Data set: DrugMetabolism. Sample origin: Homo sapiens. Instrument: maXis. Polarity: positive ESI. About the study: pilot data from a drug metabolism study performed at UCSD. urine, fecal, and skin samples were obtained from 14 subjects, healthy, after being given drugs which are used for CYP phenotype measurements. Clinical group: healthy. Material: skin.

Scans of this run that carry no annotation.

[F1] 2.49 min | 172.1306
productMz: 99.051, ab: 7.71; productMz: 109.097, ab: 18.99; productMz: 131.963, ab: 8.31; productMz: 131.997, ab: 8.61; productMz: 135.040, ab: 10.68; productMz: 139.048, ab: 8.31; productMz: 149.047, ab: 10.39; productMz: 151.064, ab: 9.20; productMz: 154.119, ab: 49.27; productMz: 172.130, ab: 100.00

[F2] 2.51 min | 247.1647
productMz: 87.040, ab: 9.77; productMz: 93.062, ab: 7.90; productMz: 98.018, ab: 9.53; productMz: 172.133, ab: 18.37; productMz: 210.151, ab: 10.47; productMz: 211.126, ab: 15.81; productMz: 227.091, ab: 8.37; productMz: 228.093, ab: 7.44; productMz: 230.165, ab: 7.67; productMz: 247.164, ab: 100.00

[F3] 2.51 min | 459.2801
productMz: 89.054, ab: 56.01; productMz: 131.067, ab: 7.36; productMz: 133.083, ab: 100.00; productMz: 177.111, ab: 57.47; productMz: 178.113, ab: 7.14; productMz: 221.137, ab: 15.45; productMz: 233.079, ab: 7.21; productMz: 309.190, ab: 6.48; productMz: 457.211, ab: 6.84; productMz: 459.283, ab: 76.17

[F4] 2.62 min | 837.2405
productMz: 156.009, ab: 13.79; productMz: 249.109, ab: 8.79; productMz: 267.122, ab: 5.00; productMz: 285.020, ab: 100.00; productMz: 286.022, ab: 11.69; productMz: 287.018, ab: 30.25; productMz: 288.023, ab: 5.42

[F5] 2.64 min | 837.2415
productMz: 156.008, ab: 11.07; productMz: 249.112, ab: 5.37; productMz: 285.020, ab: 100.00; productMz: 286.023, ab: 14.53; productMz: 287.018, ab: 28.00

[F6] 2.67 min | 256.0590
productMz: 149.055, ab: 23.25; productMz: 174.088, ab: 21.00; productMz: 175.094, ab: 100.00; productMz: 193.051, ab: 11.74; productMz: 193.081, ab: 9.93; productMz: 193.115, ab: 9.93; productMz: 209.060, ab: 58.25; productMz: 210.066, ab: 16.93; productMz: 212.059, ab: 40.41; productMz: 237.131, ab: 10.38

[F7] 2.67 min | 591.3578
productMz: 89.055, ab: 45.92; productMz: 133.082, ab: 100.00; productMz: 177.111, ab: 72.71; productMz: 221.132, ab: 22.31; productMz: 247.094, ab: 17.59; productMz: 249.109, ab: 21.79; productMz: 308.153, ab: 17.59; productMz: 337.107, ab: 67.97; productMz: 338.107, ab: 18.90; productMz: 591.364, ab: 81.10

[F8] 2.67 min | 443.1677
productMz: 123.043, ab: 4.10; productMz: 181.091, ab: 6.08; productMz: 233.075, ab: 14.79; productMz: 248.119, ab: 4.49; productMz: 273.138, ab: 4.89; productMz: 303.081, ab: 4.49; productMz: 405.198, ab: 4.75; productMz: 427.208, ab: 5.28; productMz: 441.207, ab: 8.45; productMz: 443.163, ab: 100.00

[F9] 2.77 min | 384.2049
productMz: 89.127, ab: 2.52; productMz: 99.042, ab: 2.87; productMz: 133.086, ab: 6.01; productMz: 166.079, ab: 2.59; productMz: 167.065, ab: 2.80; productMz: 191.058, ab: 2.73; productMz: 267.161, ab: 4.26; productMz: 381.697, ab: 3.91; productMz: 382.198, ab: 6.85; productMz: 384.206, ab: 100.00

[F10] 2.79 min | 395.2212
productMz: 89.054, ab: 100.00; productMz: 133.084, ab: 46.89; productMz: 144.075, ab: 31.86; productMz: 166.088, ab: 40.40; productMz: 175.145, ab: 17.98; productMz: 177.109, ab: 51.32; productMz: 188.102, ab: 33.33; productMz: 211.095, ab: 35.39; productMz: 245.076, ab: 20.34; productMz: 393.191, ab: 90.82

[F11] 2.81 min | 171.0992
productMz: 79.050, ab: 5.21; productMz: 81.065, ab: 7.63; productMz: 83.079, ab: 40.67; productMz: 93.068, ab: 11.99; productMz: 97.096, ab: 82.81; productMz: 107.081, ab: 15.73; productMz: 125.092, ab: 100.00; productMz: 135.086, ab: 7.51; productMz: 153.087, ab: 5.57; productMz: 171.098, ab: 9.32

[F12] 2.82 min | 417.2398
productMz: 89.055, ab: 84.72; productMz: 133.082, ab: 100.00; productMz: 144.073, ab: 53.17; productMz: 166.087, ab: 76.61; productMz: 177.109, ab: 39.45; productMz: 188.102, ab: 42.16; productMz: 210.117, ab: 39.84; productMz: 263.080, ab: 38.70; productMz: 401.158, ab: 22.83; productMz: 415.164, ab: 79.69

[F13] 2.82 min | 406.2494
productMz: 80.049, ab: 23.13; productMz: 89.056, ab: 56.98; productMz: 121.060, ab: 14.43; productMz: 124.077, ab: 32.59; productMz: 133.083, ab: 100.00; productMz: 155.098, ab: 36.33; productMz: 177.109, ab: 68.65; productMz: 199.122, ab: 22.89; productMz: 221.137, ab: 19.90; productMz: 267.084, ab: 15.17

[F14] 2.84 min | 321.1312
productMz: 95.076, ab: 2.84; productMz: 169.081, ab: 3.01; productMz: 209.038, ab: 4.08; productMz: 222.077, ab: 2.75; productMz: 223.094, ab: 3.46; productMz: 226.106, ab: 4.17; productMz: 268.202, ab: 3.10; productMz: 319.121, ab: 5.14; productMz: 319.149, ab: 16.58; productMz: 321.130, ab: 100.00

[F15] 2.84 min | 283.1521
productMz: 99.038, ab: 8.89; productMz: 161.093, ab: 3.27; productMz: 171.059, ab: 3.09; productMz: 183.098, ab: 12.16; productMz: 198.009, ab: 3.36; productMz: 204.118, ab: 3.09; productMz: 207.100, ab: 5.81; productMz: 265.154, ab: 3.36; productMz: 281.129, ab: 3.63; productMz: 283.151, ab: 100.00

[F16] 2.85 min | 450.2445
productMz: 89.055, ab: 4.02; productMz: 133.086, ab: 4.27; productMz: 177.112, ab: 5.69; productMz: 181.051, ab: 3.77; productMz: 185.078, ab: 4.58; productMz: 210.109, ab: 5.26; productMz: 447.240, ab: 5.51; productMz: 447.738, ab: 7.54; productMz: 448.245, ab: 6.68; productMz: 450.245, ab: 100.00

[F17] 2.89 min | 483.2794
productMz: 89.054, ab: 72.36; productMz: 133.082, ab: 98.39; productMz: 144.073, ab: 44.38; productMz: 166.088, ab: 100.00; productMz: 177.110, ab: 42.92; productMz: 188.100, ab: 53.71; productMz: 210.115, ab: 44.70; productMz: 221.136, ab: 24.44; productMz: 232.127, ab: 32.79; productMz: 481.252, ab: 31.84

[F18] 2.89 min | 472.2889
productMz: 89.054, ab: 92.67; productMz: 102.062, ab: 40.54; productMz: 124.080, ab: 28.59; productMz: 133.082, ab: 89.13; productMz: 155.097, ab: 63.24; productMz: 177.110, ab: 100.00; productMz: 199.125, ab: 36.78; productMz: 265.159, ab: 23.96; productMz: 279.138, ab: 28.78; productMz: 470.246, ab: 29.00

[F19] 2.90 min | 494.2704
productMz: 133.082, ab: 7.29; productMz: 151.038, ab: 41.75; productMz: 185.077, ab: 12.76; productMz: 279.138, ab: 6.09; productMz: 295.080, ab: 10.16; productMz: 297.148, ab: 6.86; productMz: 313.094, ab: 10.50; productMz: 491.262, ab: 6.73; productMz: 492.257, ab: 6.27; productMz: 494.270, ab: 100.00

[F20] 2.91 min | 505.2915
productMz: 89.055, ab: 100.00; productMz: 133.083, ab: 71.58; productMz: 144.074, ab: 49.10; productMz: 166.088, ab: 59.77; productMz: 177.111, ab: 54.98; productMz: 188.102, ab: 83.64; productMz: 210.116, ab: 64.79; productMz: 221.136, ab: 24.55; productMz: 232.127, ab: 38.40; productMz: 505.296, ab: 17.50

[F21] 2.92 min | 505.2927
productMz: 133.084, ab: 32.93; productMz: 177.107, ab: 19.97; productMz: 221.138, ab: 22.30; productMz: 233.078, ab: 26.83; productMz: 267.053, ab: 25.95; productMz: 293.132, ab: 18.52; productMz: 295.049, ab: 100.00; productMz: 296.051, ab: 21.86; productMz: 313.059, ab: 53.08; productMz: 459.138, ab: 28.27

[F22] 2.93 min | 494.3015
productMz: 89.054, ab: 59.47; productMz: 133.082, ab: 69.58; productMz: 177.109, ab: 36.45; productMz: 233.078, ab: 30.42; productMz: 281.142, ab: 35.89; productMz: 285.067, ab: 61.62; productMz: 301.093, ab: 47.12; productMz: 303.029, ab: 100.00; productMz: 459.130, ab: 50.68; productMz: 491.766, ab: 26.59

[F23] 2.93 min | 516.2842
productMz: 89.054, ab: 25.61; productMz: 133.083, ab: 33.30; productMz: 155.096, ab: 15.19; productMz: 177.109, ab: 17.96; productMz: 191.143, ab: 8.55; productMz: 199.124, ab: 11.67; productMz: 209.153, ab: 17.41; productMz: 211.166, ab: 10.41; productMz: 307.147, ab: 9.91; productMz: 516.284, ab: 100.00

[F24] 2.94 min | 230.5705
productMz: 105.029, ab: 100.00; productMz: 149.056, ab: 24.77; productMz: 150.059, ab: 13.63; productMz: 160.988, ab: 13.19; productMz: 179.000, ab: 21.38; productMz: 181.035, ab: 11.13; productMz: 197.011, ab: 32.08; productMz: 207.054, ab: 20.37; productMz: 215.021, ab: 42.87; productMz: 225.063, ab: 13.39

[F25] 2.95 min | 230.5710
productMz: 105.029, ab: 100.00; productMz: 106.033, ab: 13.97; productMz: 149.057, ab: 27.24; productMz: 150.060, ab: 18.28; productMz: 160.989, ab: 20.88; productMz: 179.001, ab: 27.46; productMz: 181.035, ab: 14.65; productMz: 197.009, ab: 50.66; productMz: 207.053, ab: 24.64; productMz: 215.020, ab: 33.47

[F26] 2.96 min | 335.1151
productMz: 105.029, ab: 7.46; productMz: 230.069, ab: 100.00; productMz: 231.071, ab: 7.65; productMz: 285.062, ab: 4.24

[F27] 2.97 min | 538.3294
productMz: 89.054, ab: 63.92; productMz: 102.065, ab: 19.20; productMz: 133.082, ab: 100.00; productMz: 155.095, ab: 23.21; productMz: 177.112, ab: 63.04; productMz: 199.126, ab: 44.12; productMz: 221.140, ab: 29.22; productMz: 230.062, ab: 17.76; productMz: 243.150, ab: 17.19; productMz: 331.151, ab: 24.07

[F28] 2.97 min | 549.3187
productMz: 133.083, ab: 4.16; productMz: 233.078, ab: 11.22; productMz: 337.104, ab: 100.00; productMz: 337.163, ab: 4.20; productMz: 338.110, ab: 19.74

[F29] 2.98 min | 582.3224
productMz: 89.055, ab: 5.21; productMz: 133.084, ab: 4.76; productMz: 166.086, ab: 3.72; productMz: 210.113, ab: 4.17; productMz: 267.162, ab: 4.88; productMz: 571.332, ab: 4.76; productMz: 579.317, ab: 9.97; productMz: 579.842, ab: 8.31; productMz: 580.340, ab: 7.75; productMz: 582.322, ab: 100.00

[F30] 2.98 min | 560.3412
productMz: 89.055, ab: 44.07; productMz: 102.062, ab: 32.63; productMz: 133.083, ab: 100.00; productMz: 155.100, ab: 25.05; productMz: 177.111, ab: 78.24; productMz: 199.122, ab: 40.77; productMz: 221.139, ab: 38.46; productMz: 337.106, ab: 73.03; productMz: 351.140, ab: 20.00; productMz: 351.175, ab: 32.42
